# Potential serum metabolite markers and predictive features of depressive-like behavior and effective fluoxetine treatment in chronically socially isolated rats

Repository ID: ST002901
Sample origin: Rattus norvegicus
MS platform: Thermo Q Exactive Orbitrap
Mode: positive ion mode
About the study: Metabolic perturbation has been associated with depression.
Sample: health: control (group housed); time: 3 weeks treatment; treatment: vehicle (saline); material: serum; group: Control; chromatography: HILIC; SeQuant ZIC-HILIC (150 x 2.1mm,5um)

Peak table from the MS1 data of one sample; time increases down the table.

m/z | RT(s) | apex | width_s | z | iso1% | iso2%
176.037 | 155 | 2.5e4 | 17 | - | - | -
80.037 | 155 | 2.1e4 | 24 | - | - | -
226.164 | 155 | 1.8e4 | 23 | - | - | -
105.044 | 155 | 1.7e4 | 20 | - | - | -
216.123 | 155 | 1.7e4 | 23 | - | - | -
331.986 | 158 | 4.7e5 | 13 | - | - | -
329.988 | 158 | 3.1e5 | 13 | - | - | -
144.065 | 158 | 2.5e5 | 20 | - | - | -
267.097 | 158 | 2.3e5 | 20 | - | - | -
195.122 | 158 | 1.8e5 | 40 | 1 | 13 | -
123.085 | 158 | 1.7e5 | 47 | - | - | -
626.461 | 158 | 1.4e5 | 13 | - | - | -
83.065 | 158 | 1.3e5 | 34 | - | - | -
120.081 | 158 | 1.2e5 | 17 | - | - | -
203.117 | 158 | 1.1e5 | 13 | - | - | -
206.102 | 158 | 9.6e4 | 27 | - | - | -
212.149 | 158 | 8.6e4 | 13 | - | - | -
83.068 | 158 | 6.4e4 | 20 | - | - | -
126.066 | 158 | 4.9e4 | 20 | - | - | -
100.039 | 158 | 4.7e4 | 27 | - | - | -
429.372 | 158 | 3.7e4 | 27 | - | - | -
71.060 | 158 | 3.2e4 | 27 | - | - | -
93.045 | 158 | 2.7e4 | 14 | - | - | -
208.133 | 158 | 1.9e4 | 20 | - | - | -
165.102 | 158 | 1.8e4 | 23 | - | - | -
373.134 | 162 | 7.4e5 | 14 | - | - | -
132.048 | 162 | 3.3e5 | 14 | - | - | -
108.048 | 162 | 2.4e5 | 14 | - | - | -
375.130 | 162 | 2.4e5 | 14 | - | - | -
90.037 | 162 | 2.2e5 | 14 | - | - | -
127.039 | 162 | 1.8e5 | 14 | - | - | -
210.148 | 162 | 1.5e5 | 20 | - | - | -
139.049 | 162 | 6.7e4 | 30 | - | - | -
398.099 | 162 | 6.3e4 | 14 | - | - | -
804.479 | 162 | 6.1e4 | 14 | - | - | -
147.983 | 162 | 3.3e4 | 23 | - | - | -
147.076 | 165 | 4.2e5 | 13 | - | - | -
598.430 | 165 | 3.4e5 | 17 | 1 | 33 | -
129.066 | 165 | 2.5e5 | 13 | - | - | -
649.474 | 165 | 1.9e5 | 13 | - | - | -
384.120 | 165 | 1.4e5 | 17 | - | - | -
195.057 | 165 | 8.2e4 | 13 | - | - | -
424.112 | 165 | 6.7e4 | 17 | - | - | -
255.112 | 165 | 3.8e4 | 14 | - | - | -
144.982 | 169 | 1.7e6 | 47 | - | - | -
240.078 | 169 | 1.2e6 | 34 | 1 | 14 | -
132.102 | 169 | 6.1e5 | 98 | - | - | -
414.130 | 169 | 3.4e5 | 23 | - | - | -
245.095 | 169 | 2.6e5 | 10 | - | - | -
208.097 | 169 | 2.5e5 | 23 | - | - | -
173.085 | 169 | 1.7e5 | 10 | - | - | -
124.075 | 169 | 1.5e5 | 13 | - | - | -
204.086 | 169 | 9.3e4 | 24 | - | - | -
264.143 | 169 | 7.2e4 | 37 | - | - | -
184.060 | 172 | 1.4e6 | 17 | - | - | -
195.112 | 172 | 4.7e5 | 13 | - | - | -
652.410 | 172 | 1.5e5 | 13 | - | - | -
182.154 | 172 | 1.5e5 | 13 | - | - | -
416.126 | 172 | 1.2e5 | 17 | - | - | -
466.315 | 175 | 1.4e6 | 13 | - | - | -
483.342 | 175 | 9.5e5 | 13 | - | - | -
217.118 | 175 | 9.4e5 | 13 | - | - | -
130.050 | 175 | 8.9e5 | 16 | - | - | -
153.069 | 175 | 3.6e5 | 10 | - | - | -
454.209 | 179 | 9.7e5 | 13 | - | - | -
749.204 | 179 | 8.3e5 | 13 | - | - | -
751.201 | 179 | 6.9e5 | 13 | - | - | -
703.405 | 179 | 3.3e5 | 13 | - | - | -
283.110 | 179 | 2.8e5 | 17 | - | - | -
238.072 | 182 | 9.4e5 | 29 | - | - | -
116.053 | 182 | 8.3e5 | 16 | - | - | -
237.105 | 182 | 8.0e5 | 20 | - | - | -
145.032 | 182 | 5.2e5 | 13 | - | - | -
83.058 | 182 | 5.1e5 | 23 | - | - | -
165.062 | 182 | 4.5e5 | 13 | - | - | -
120.065 | 182 | 2.1e5 | 10 | - | - | -
326.377 | 185 | 1.7e6 | 13 | - | - | -
239.089 | 185 | 1.5e6 | 29 | - | - | -
238.057 | 185 | 9.2e5 | 26 | - | - | -
238.133 | 185 | 6.8e5 | 26 | - | - | -
237.091 | 185 | 4.9e5 | 26 | - | - | -
142.023 | 185 | 4.0e5 | 23 | - | - | -
154.042 | 185 | 1.6e5 | 26 | - | - | -
157.088 | 185 | 1.6e5 | 26 | - | - | -
115.053 | 188 | 1.6e6 | 19 | - | - | -
129.070 | 188 | 1.5e6 | 19 | - | - | -
141.010 | 188 | 1.4e6 | 19 | - | - | -
115.054 | 188 | 1.4e6 | 23 | - | - | -
153.069 | 188 | 1.3e6 | 19 | - | - | -
154.077 | 188 | 1.1e6 | 19 | - | - | -
116.061 | 188 | 9.9e5 | 19 | - | - | -
416.109 | 188 | 5.5e5 | 26 | - | - | -
149.015 | 188 | 4.3e5 | 13 | - | - | -
143.007 | 188 | 3.3e5 | 26 | - | - | -
137.014 | 188 | 3.3e5 | 23 | - | - | -
168.035 | 188 | 3.2e5 | 26 | - | - | -
141.069 | 188 | 2.9e5 | 29 | - | - | -
91.950 | 188 | 2.6e5 | 23 | - | - | -
192.057 | 188 | 2.3e5 | 19 | - | - | -
167.039 | 188 | 2.2e5 | 23 | - | - | -
